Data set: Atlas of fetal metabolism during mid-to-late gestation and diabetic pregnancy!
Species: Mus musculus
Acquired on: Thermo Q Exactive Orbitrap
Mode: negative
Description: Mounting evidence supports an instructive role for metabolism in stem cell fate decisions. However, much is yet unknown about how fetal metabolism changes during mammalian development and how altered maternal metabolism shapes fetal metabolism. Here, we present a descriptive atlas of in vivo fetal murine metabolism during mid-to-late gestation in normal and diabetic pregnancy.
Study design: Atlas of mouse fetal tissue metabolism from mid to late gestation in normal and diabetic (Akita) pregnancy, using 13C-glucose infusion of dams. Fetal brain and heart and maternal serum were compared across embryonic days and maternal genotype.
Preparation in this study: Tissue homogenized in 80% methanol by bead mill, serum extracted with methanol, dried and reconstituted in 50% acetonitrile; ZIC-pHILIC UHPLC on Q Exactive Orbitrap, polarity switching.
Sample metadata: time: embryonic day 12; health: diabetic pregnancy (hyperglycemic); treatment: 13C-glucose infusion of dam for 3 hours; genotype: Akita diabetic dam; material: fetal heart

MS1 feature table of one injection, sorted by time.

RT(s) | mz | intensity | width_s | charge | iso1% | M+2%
271 | 155.070 | 1.6e4 | 35 | - | - | -
275 | 176.055 | 2.4e5 | 28 | 1 | 16 | 8
275 | 158.117 | 2.1e5 | 35 | 1 | 11 | -
275 | 220.091 | 2.0e5 | 32 | 1 | 12 | -
275 | 152.008 | 1.9e5 | 25 | - | - | -
275 | 328.098 | 1.8e5 | 16 | 1 | 10 | -
275 | 280.077 | 1.8e5 | 22 | 1 | 23 | 19
275 | 281.097 | 1.0e5 | 16 | - | - | -
275 | 251.031 | 6.5e4 | 29 | - | - | -
275 | 196.071 | 6.4e4 | 32 | - | - | -
275 | 350.080 | 6.2e4 | 13 | - | - | -
275 | 123.987 | 4.7e4 | 25 | - | - | -
275 | 444.196 | 4.2e4 | 38 | - | - | -
275 | 235.952 | 4.1e4 | 19 | - | - | -
275 | 399.078 | 3.4e4 | 22 | - | - | -
275 | 162.938 | 3.3e4 | 16 | - | - | -
275 | 349.084 | 3.3e4 | 22 | - | - | -
275 | 311.073 | 2.9e4 | 16 | - | - | -
275 | 418.112 | 2.8e4 | 13 | - | - | -
275 | 124.982 | 2.7e4 | 13 | - | - | -
275 | 476.188 | 2.6e4 | 13 | - | - | -
275 | 145.969 | 2.5e4 | 22 | - | - | -
275 | 148.969 | 2.4e4 | 13 | - | - | -
275 | 358.052 | 2.3e4 | 13 | - | - | -
275 | 121.039 | 1.7e4 | 48 | - | - | -
278 | 103.013 | 2.2e5 | 29 | - | - | -
278 | 182.990 | 1.2e5 | 127 | - | - | -
278 | 182.937 | 8.5e4 | 22 | - | - | -
278 | 136.006 | 7.8e4 | 35 | - | - | -
278 | 300.119 | 6.6e4 | 29 | - | - | -
278 | 239.986 | 6.2e4 | 22 | - | - | -
278 | 283.087 | 5.6e4 | 19 | - | - | -
278 | 265.103 | 5.3e4 | 22 | - | - | -
278 | 101.979 | 4.5e4 | 32 | - | - | -
278 | 161.091 | 4.0e4 | 19 | - | - | -
278 | 205.081 | 3.5e4 | 22 | - | - | -
278 | 231.097 | 3.0e4 | 32 | - | - | -
278 | 239.051 | 2.2e4 | 26 | - | - | -
278 | 467.222 | 2.1e4 | 19 | - | - | -
278 | 260.095 | 2.1e4 | 29 | - | - | -
278 | 220.007 | 2.0e4 | 16 | - | - | -
281 | 264.108 | 1.9e5 | 38 | 1 | 12 | -
281 | 130.081 | 4.8e4 | 29 | - | - | -
281 | 130.082 | 4.4e4 | 19 | - | - | -
281 | 320.083 | 3.8e4 | 26 | - | - | -
281 | 151.024 | 3.7e4 | 26 | - | - | -
281 | 100.051 | 3.5e4 | 41 | - | - | -
281 | 148.049 | 2.9e4 | 32 | - | - | -
281 | 278.123 | 2.9e4 | 29 | - | - | -
281 | 257.088 | 2.8e4 | 29 | - | - | -
281 | 341.118 | 2.5e4 | 16 | - | - | -
281 | 185.091 | 2.3e4 | 35 | - | - | -
281 | 180.028 | 2.2e4 | 29 | - | - | -
281 | 329.084 | 1.7e4 | 22 | - | - | -
284 | 201.112 | 2.1e5 | 45 | - | - | -
284 | 390.132 | 8.7e4 | 45 | 1 | 19 | -
284 | 179.065 | 8.2e4 | 29 | - | - | -
284 | 250.067 | 5.5e4 | 22 | - | - | -
284 | 220.118 | 4.9e4 | 41 | - | - | -
284 | 476.168 | 2.2e4 | 48 | - | - | -
284 | 158.018 | 2.1e4 | 22 | - | - | -
284 | 241.107 | 1.4e4 | 22 | - | - | -
284 | 256.085 | 1.2e4 | 19 | - | - | -
287 | 187.071 | 2.0e5 | 29 | 1 | 9 | -
287 | 253.049 | 3.2e4 | 29 | - | - | -
287 | 142.994 | 2.9e4 | 38 | - | - | -
287 | 187.083 | 2.5e4 | 35 | - | - | -
287 | 310.095 | 2.2e4 | 32 | - | - | -
287 | 228.968 | 1.7e4 | 19 | - | - | -
287 | 82.028 | 1.7e4 | 22 | - | - | -
287 | 381.186 | 1.6e4 | 13 | - | - | -
291 | 126.018 | 1.6e5 | 29 | 1 | 11 | -
291 | 209.040 | 8.7e4 | 22 | - | - | -
291 | 195.043 | 6.8e4 | 26 | - | - | -
291 | 266.062 | 6.8e4 | 22 | - | - | -
291 | 182.930 | 4.9e4 | 121 | - | - | -
291 | 317.099 | 4.2e4 | 35 | - | - | -
291 | 184.096 | 3.8e4 | 38 | - | - | -
291 | 512.252 | 2.8e4 | 26 | - | - | -
291 | 249.088 | 2.3e4 | 32 | - | - | -
291 | 189.086 | 2.3e4 | 26 | - | - | -
291 | 467.161 | 2.1e4 | 26 | - | - | -
291 | 229.006 | 2.1e4 | 13 | - | - | -
291 | 121.023 | 2.1e4 | 32 | - | - | -
291 | 239.085 | 1.6e4 | 16 | - | - | -
291 | 198.053 | 1.6e4 | 13 | - | - | -
291 | 120.037 | 1.3e4 | 25 | - | - | -
291 | 148.061 | 1.3e4 | 16 | - | - | -
291 | 127.050 | 1.3e4 | 19 | - | - | -
294 | 199.071 | 1.8e5 | 22 | 1 | 14 | -
294 | 231.022 | 9.4e4 | 19 | 1 | 22 | 46
294 | 150.038 | 8.7e4 | 26 | - | - | -
294 | 632.170 | 7.7e4 | 130 | - | - | -
294 | 74.023 | 7.7e4 | 29 | - | - | -
294 | 188.035 | 4.3e4 | 19 | - | - | -
294 | 296.072 | 4.2e4 | 22 | - | - | -
294 | 168.026 | 3.4e4 | 22 | - | - | -
294 | 233.065 | 3.2e4 | 29 | - | - | -
294 | 283.132 | 3.2e4 | 26 | - | - | -
294 | 357.132 | 2.7e4 | 19 | - | - | -
294 | 131.008 | 2.5e4 | 22 | - | - | -
294 | 100.039 | 2.3e4 | 57 | - | - | -
294 | 86.023 | 2.2e4 | 115 | - | - | -
294 | 290.123 | 2.1e4 | 29 | - | - | -
294 | 215.102 | 2.0e4 | 19 | - | - | -
294 | 148.022 | 1.7e4 | 16 | - | - | -
294 | 108.011 | 1.5e4 | 16 | - | - | -
294 | 330.068 | 1.3e4 | 13 | - | - | -
297 | 95.023 | 9.1e4 | 29 | - | - | -
297 | 153.029 | 4.1e4 | 35 | - | - | -
297 | 171.003 | 3.7e4 | 64 | - | - | -
297 | 406.196 | 3.1e4 | 13 | - | - | -
297 | 182.011 | 2.9e4 | 22 | - | - | -
297 | 104.034 | 2.8e4 | 22 | - | - | -
297 | 207.065 | 2.3e4 | 51 | - | - | -
297 | 134.081 | 2.1e4 | 32 | - | - | -
297 | 321.057 | 2.1e4 | 32 | - | - | -
297 | 171.040 | 1.9e4 | 19 | - | - | -
297 | 203.054 | 1.9e4 | 76 | - | - | -
297 | 198.953 | 1.8e4 | 29 | - | - | -
297 | 499.184 | 1.8e4 | 13 | - | - | -
300 | 189.039 | 2.3e5 | 19 | 1 | 9 | -
300 | 203.066 | 1.5e5 | 22 | - | - | -
300 | 225.063 | 1.3e5 | 19 | - | - | -
300 | 337.043 | 1.1e5 | 29 | 1 | 20 | -
300 | 274.080 | 9.2e4 | 41 | - | - | -
300 | 171.028 | 8.2e4 | 29 | - | - | -
300 | 414.168 | 8.2e4 | 19 | - | - | -
300 | 155.033 | 8.0e4 | 29 | - | - | -
300 | 320.160 | 7.4e4 | 19 | - | - | -
300 | 130.049 | 7.4e4 | 32 | - | - | -
300 | 192.032 | 5.8e4 | 29 | - | - | -
300 | 182.055 | 4.4e4 | 16 | - | - | -
300 | 549.166 | 2.7e4 | 35 | - | - | -
300 | 176.001 | 2.6e4 | 19 | - | - | -
300 | 146.063 | 2.1e4 | 22 | - | - | -
300 | 418.181 | 1.9e4 | 60 | - | - | -
300 | 244.118 | 1.8e4 | 35 | - | - | -
300 | 116.049 | 1.7e4 | 16 | - | - | -
300 | 305.011 | 1.7e4 | 13 | - | - | -
300 | 339.198 | 1.5e4 | 22 | - | - | -
300 | 109.039 | 1.3e4 | 32 | - | - | -
303 | 284.014 | 9.9e4 | 16 | - | - | -
303 | 158.044 | 6.6e4 | 22 | - | - | -
303 | 155.044 | 5.4e4 | 22 | - | - | -
303 | 404.165 | 3.7e4 | 41 | - | - | -
303 | 388.117 | 2.5e4 | 29 | - | - | -
303 | 229.107 | 2.4e4 | 50 | - | - | -
303 | 209.022 | 1.5e4 | 16 | - | - | -
303 | 200.001 | 1.3e4 | 22 | - | - | -
307 | 344.073 | 1.5e5 | 13 | - | - | -
307 | 346.089 | 1.3e5 | 13 | - | - | -
307 | 199.007 | 1.1e5 | 38 | - | - | -
307 | 403.110 | 9.9e4 | 16 | - | - | -
307 | 425.108 | 8.4e4 | 19 | - | - | -
307 | 389.084 | 6.6e4 | 19 | - | - | -
307 | 102.018 | 6.5e4 | 35 | - | - | -
307 | 399.115 | 6.5e4 | 19 | - | - | -
307 | 437.167 | 5.0e4 | 22 | - | - | -
307 | 355.054 | 4.7e4 | 13 | - | - | -
307 | 316.115 | 4.4e4 | 19 | - | - | -
307 | 204.029 | 3.7e4 | 41 | - | - | -
307 | 193.034 | 3.4e4 | 29 | - | - | -
307 | 199.059 | 3.3e4 | 34 | - | - | -
307 | 467.116 | 3.0e4 | 16 | - | - | -
307 | 446.177 | 2.5e4 | 13 | - | - | -
307 | 405.115 | 2.2e4 | 16 | - | - | -
307 | 206.076 | 2.1e4 | 16 | - | - | -
307 | 297.151 | 1.9e4 | 118 | - | - | -
307 | 249.039 | 1.6e4 | 29 | - | - | -
307 | 330.998 | 1.5e4 | 29 | - | - | -
307 | 77.013 | 1.4e4 | 45 | - | - | -
307 | 184.976 | 1.4e4 | 38 | - | - | -
310 | 265.008 | 1.1e5 | 34 | - | - | -
310 | 434.158 | 9.5e4 | 35 | 1 | 21 | -
310 | 199.110 | 9.5e4 | 13 | - | - | -
310 | 325.035 | 6.0e4 | 19 | - | - | -
310 | 183.029 | 5.3e4 | 32 | - | - | -
310 | 537.086 | 4.1e4 | 19 | - | - | -
310 | 716.203 | 3.6e4 | 12 | - | - | -
310 | 297.013 | 3.5e4 | 34 | - | - | -
310 | 224.036 | 2.6e4 | 25 | - | - | -
310 | 646.221 | 2.6e4 | 13 | - | - | -
310 | 398.999 | 2.5e4 | 19 | - | - | -
310 | 208.060 | 2.3e4 | 34 | - | - | -
310 | 203.091 | 2.0e4 | 51 | - | - | -
310 | 393.079 | 2.0e4 | 19 | - | - | -
310 | 112.039 | 1.7e4 | 54 | - | - | -
310 | 162.018 | 1.5e4 | 35 | - | - | -
310 | 180.032 | 1.4e4 | 13 | - | - | -
310 | 185.020 | 1.3e4 | 16 | - | - | -
313 | 407.066 | 1.2e5 | 22 | - | - | -
313 | 80.973 | 1.1e5 | 31 | - | - | -
313 | 225.032 | 9.1e4 | 31 | - | - | -
313 | 303.010 | 7.9e4 | 38 | - | - | -
313 | 477.057 | 7.2e4 | 19 | - | - | -
313 | 323.019 | 6.5e4 | 22 | - | - | -
313 | 99.007 | 6.0e4 | 16 | - | - | -
313 | 78.957 | 4.6e4 | 31 | - | - | -
313 | 503.054 | 4.2e4 | 22 | - | - | -
